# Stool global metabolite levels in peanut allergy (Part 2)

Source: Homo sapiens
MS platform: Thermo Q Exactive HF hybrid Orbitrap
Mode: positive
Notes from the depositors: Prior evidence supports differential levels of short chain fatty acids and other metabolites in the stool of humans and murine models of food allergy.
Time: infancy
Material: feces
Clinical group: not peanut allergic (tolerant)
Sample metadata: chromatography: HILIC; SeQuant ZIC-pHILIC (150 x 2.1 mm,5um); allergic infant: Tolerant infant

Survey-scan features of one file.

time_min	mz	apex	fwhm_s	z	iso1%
8.44	373.1625	1.6e5	6	-	-
8.44	114.0666	1.5e5	12	-	-
8.44	300.2040	1.3e5	15	-	-
8.47	129.1026	7.7e5	15	-	-
8.47	86.0971	6.1e5	15	-	-
8.47	194.1029	3.6e5	9	-	-
8.47	219.0979	3.3e5	15	-	-
8.47	237.0858	3.1e5	31	-	-
8.47	144.9826	3.0e5	31	-	-
8.47	316.1769	2.6e5	18	-	-
8.47	339.1648	2.3e5	13	-	-
8.47	196.0710	2.2e5	18	-	-
8.47	222.0370	2.0e5	8	-	-
8.47	188.0922	2.0e5	10	-	-
8.47	204.0331	1.9e5	13	-	-
8.47	190.1075	1.9e5	14	-	-
8.47	177.0547	1.3e5	12	-	-
8.47	156.6305	1.3e5	12	-	-
8.49	306.1892	2.8e5	16	-	-
8.49	156.5940	2.3e5	12	-	-
8.49	420.1449	2.1e5	10	-	-
8.49	246.1436	1.7e5	16	-	-
8.49	268.0917	1.3e5	11	-	-
8.52	247.1108	7.0e5	14	-	-
8.52	245.1597	4.4e5	21	-	-
8.52	221.0962	2.9e5	5	-	-
8.52	306.1924	2.9e5	14	-	-
8.52	278.1246	2.5e5	17	-	-
8.52	219.1048	1.9e5	14	-	-
8.52	114.0667	1.8e5	7	-	-
8.52	164.0672	1.7e5	14	-	-
8.52	246.1457	1.6e5	16	-	-
8.54	173.0424	5.8e5	16	-	-
8.54	245.0836	3.8e5	18	-	-
8.54	180.0771	3.4e5	11	-	-
8.54	219.0985	3.1e5	12	-	-
8.54	169.0976	2.9e5	27	-	-
8.54	256.1165	2.2e5	15	-	-
8.54	231.1156	1.9e5	24	-	-
8.54	224.1004	1.7e5	15	-	-
